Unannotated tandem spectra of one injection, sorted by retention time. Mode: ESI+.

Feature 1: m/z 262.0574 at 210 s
169.041  1.00
171.037  0.30
170.044  0.30
262.057  0.17
227.162  0.09
92.026  0.08
75.001  0.07
207.096  0.07
185.100  0.06
94.019  0.06
172.037  0.05
134.103  0.05
227.112  0.05
165.123  0.04
244.016  0.04
168.147  0.04
259.121  0.03
241.090  0.03

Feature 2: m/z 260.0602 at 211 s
169.041  1.00
260.061  0.30
92.026  0.16
171.037  0.14
170.044  0.06
93.070  0.04
243.233  0.03
111.082  0.03
258.193  0.03
197.169  0.03
258.252  0.03
212.982  0.03
197.225  0.02
214.206  0.02
243.119  0.02
225.111  0.02
94.022  0.02
145.106  0.02
243.161  0.02
171.186  0.02
202.186  0.02
143.105  0.02

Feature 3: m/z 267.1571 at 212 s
267.156  1.00
95.050  0.17
159.113  0.14
206.119  0.12
171.134  0.10
231.130  0.10
209.188  0.10
265.151  0.06
191.099  0.03

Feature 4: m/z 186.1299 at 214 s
186.131  1.00
169.121  0.29
180.106  0.28
163.113  0.27
98.961  0.27
181.127  0.19
140.070  0.16
164.117  0.13

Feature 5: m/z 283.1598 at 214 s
223.131  1.00
283.162  0.65
245.236  0.27
222.185  0.26
194.156  0.24
155.117  0.22
247.247  0.22
191.109  0.20
244.242  0.19
201.123  0.18
114.051  0.18
185.146  0.18
223.092  0.16
243.236  0.15
239.090  0.13
265.185  0.13
263.241  0.12
249.189  0.10
265.149  0.09
193.187  0.04

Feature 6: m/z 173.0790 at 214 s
173.078  1.00
161.086  0.18
137.101  0.12
95.084  0.12
131.928  0.10
113.058  0.04

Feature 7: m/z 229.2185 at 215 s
229.218  1.00
110.106  0.25
81.077  0.25
139.111  0.18
93.874  0.09
93.922  0.06
103.088  0.04

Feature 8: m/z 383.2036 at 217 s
383.204  1.00
181.055  0.27
325.149  0.26
125.058  0.25
345.208  0.23
362.221  0.22
184.044  0.21
365.257  0.21
381.239  0.21
109.029  0.19
139.112  0.19
367.143  0.19
301.215  0.18
330.209  0.18
225.114  0.17
381.198  0.17
178.091  0.17
299.100  0.17
328.234  0.17
281.139  0.15
177.094  0.15
303.056  0.14

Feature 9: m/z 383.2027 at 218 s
383.204  1.00
167.065  0.31
143.105  0.31
183.096  0.27
367.271  0.25
381.176  0.23
223.067  0.22
251.121  0.21
381.223  0.20
287.230  0.17
289.177  0.15
271.175  0.15
246.100  0.14
215.141  0.14
330.200  0.14
194.048  0.14
363.253  0.14
345.163  0.13
189.093  0.13
244.085  0.12
265.131  0.12
183.137  0.12

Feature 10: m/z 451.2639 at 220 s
451.265  1.00
293.217  0.18
449.253  0.17
449.273  0.16
124.045  0.12
358.092  0.08
295.141  0.08
165.066  0.08
100.040  0.07
294.213  0.07
209.114  0.07
377.182  0.07
397.229  0.07
221.111  0.07
311.186  0.06
335.234  0.06
391.220  0.06
241.142  0.06
299.137  0.06
350.225  0.06
429.165  0.06
448.231  0.06

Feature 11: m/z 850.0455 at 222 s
807.994  1.00
850.045  0.48
808.996  0.34
675.980  0.20
563.971  0.17
407.200  0.09
543.957  0.08
239.090  0.08
319.933  0.08
197.052  0.08
411.213  0.07
499.277  0.07
320.076  0.07
246.922  0.06
492.953  0.06
176.107  0.06
810.005  0.06
243.109  0.06
371.145  0.06
523.200  0.06
807.869  0.06
244.938  0.06

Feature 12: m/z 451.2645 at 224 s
451.266  1.00
449.259  0.32
449.210  0.18
393.231  0.16
115.077  0.16
361.161  0.13
393.203  0.13
249.155  0.12
241.145  0.12
345.205  0.11
403.109  0.11
343.176  0.10
333.157  0.10
215.123  0.09
193.119  0.09
295.194  0.09
417.259  0.09
435.256  0.09
310.175  0.08
398.168  0.08
191.061  0.08
337.151  0.08

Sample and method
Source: Homo sapiens
MS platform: maXis
Preparation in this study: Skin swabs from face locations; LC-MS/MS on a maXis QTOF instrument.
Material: facial skin swab
Treatment: Colgate facial cleanser
Time: day 14, 88 hours after use
Data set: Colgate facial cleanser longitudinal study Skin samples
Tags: Facial cleanser, skin, temporal
